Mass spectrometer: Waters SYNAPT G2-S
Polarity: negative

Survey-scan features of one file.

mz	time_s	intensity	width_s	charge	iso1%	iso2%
534.283	464	4.1e2	34	-	-	-
337.126	465	4.1e3	4	1	22	-
387.148	465	2.0e3	7	1	19	-
241.144	465	1.6e3	4	-	-	-
485.326	465	1.5e3	5	1	35	-
729.342	465	1.3e3	4	1	44	12
72.993	465	1.2e3	4	-	-	-
815.565	465	1.1e3	7	-	-	-
195.138	465	8.9e2	4	-	-	-
291.121	465	5.9e2	4	-	-	-
529.281	465	5.9e2	8	-	-	-
567.292	465	5.2e2	6	-	-	-
309.131	465	5.0e2	8	-	-	-
1110.582	465	4.5e2	5	-	-	-
883.189	465	4.1e2	9	-	-	-
679.227	466	2.7e3	4	-	-	-
405.263	466	2.0e3	5	-	-	-
211.134	466	1.8e3	4	-	-	-
537.237	466	1.8e3	4	-	-	-
465.237	466	1.6e3	4	-	-	-
747.214	466	1.1e3	4	1	47	-
553.316	466	1.1e3	4	-	-	-
514.775	466	5.5e2	9	-	-	-
636.316	466	5.5e2	5	-	-	-
291.163	466	5.3e2	18	-	-	-
341.003	466	5.1e2	6	-	-	-
491.237	466	4.7e2	8	-	-	-
568.329	467	3.9e3	6	1	35	-
562.280	467	1.5e3	4	1	25	-
523.279	467	1.2e3	5	-	-	-
465.320	467	9.8e2	6	-	-	-
491.191	467	6.5e2	6	-	-	-
300.087	467	5.6e2	6	-	-	-
526.285	467	5.6e2	23	-	-	-
381.191	467	5.4e2	17	-	-	-
525.275	467	5.2e2	14	-	-	-
308.099	467	4.0e2	24	-	-	-
343.175	468	1.3e3	3	-	-	-
647.376	468	1.1e3	4	-	-	-
245.066	468	4.9e2	24	-	-	-
340.158	468	4.9e2	4	-	-	-
304.913	468	4.4e2	7	-	-	-
661.355	469	4.1e3	7	1	35	-
489.321	469	2.6e3	3	-	-	-
515.120	469	1.6e3	5	-	-	-
393.263	469	8.2e2	6	-	-	-
519.276	469	6.2e2	13	-	-	-
316.121	469	4.4e2	13	-	-	-
485.289	470	3.8e3	4	1	41	-
383.206	470	3.3e3	4	-	-	-
511.156	470	2.1e3	3	-	-	-
287.611	470	6.0e2	15	-	-	-
571.330	470	4.9e2	11	-	-	-
337.126	471	2.9e3	5	-	-	-
473.250	471	2.4e3	5	-	-	-
517.315	471	1.6e3	7	-	-	-
741.194	471	9.8e2	7	-	-	-
408.148	471	4.8e2	8	-	-	-
547.196	472	2.7e3	6	-	-	-
325.156	472	2.5e3	8	1	13	-
747.213	472	2.3e3	6	1	26	-
605.223	472	2.2e3	5	-	-	-
491.238	472	2.1e3	4	-	-	-
487.305	472	1.8e3	6	1	51	-
673.209	472	1.3e3	5	-	-	-
533.223	472	1.2e3	5	-	-	-
815.201	472	1.1e3	7	-	-	-
601.212	472	8.4e2	7	-	-	-
669.198	472	5.6e2	14	-	-	-
517.277	472	4.9e2	7	-	-	-
150.056	474	2.3e3	5	-	-	-
290.064	474	1.7e3	5	-	-	-
555.292	474	1.3e3	5	-	-	-
357.144	474	8.1e2	6	-	-	-
480.277	474	7.9e2	7	-	-	-
377.195	474	4.1e2	34	-	-	-
380.032	475	1.2e3	4	-	-	-
203.064	475	6.6e2	6	-	-	-
499.304	476	3.0e3	4	-	-	-
567.290	476	1.6e3	5	1	24	-
471.310	476	1.2e3	6	1	35	-
374.200	476	1.1e3	7	-	-	-
487.340	476	5.6e2	6	-	-	-
304.913	476	4.3e2	8	-	-	-
515.298	477	3.1e3	5	1	51	-
583.285	477	2.0e3	3	-	-	-
316.947	477	1.7e3	20	-	-	-
393.190	477	1.3e3	4	-	-	-
527.268	477	8.2e2	13	-	-	-
307.116	477	5.0e2	49	-	-	-
112.986	478	3.7e3	25	-	-	-
248.960	478	3.2e3	20	-	-	-
476.245	478	1.9e3	7	-	-	-
613.299	478	1.8e3	6	1	34	-
647.341	478	1.1e3	5	-	-	-
398.200	478	5.2e2	5	-	-	-
681.288	478	4.2e2	4	-	-	-
571.322	479	1.8e3	7	-	-	-
474.230	479	1.8e3	5	1	33	-
318.137	479	1.1e3	23	-	-	-
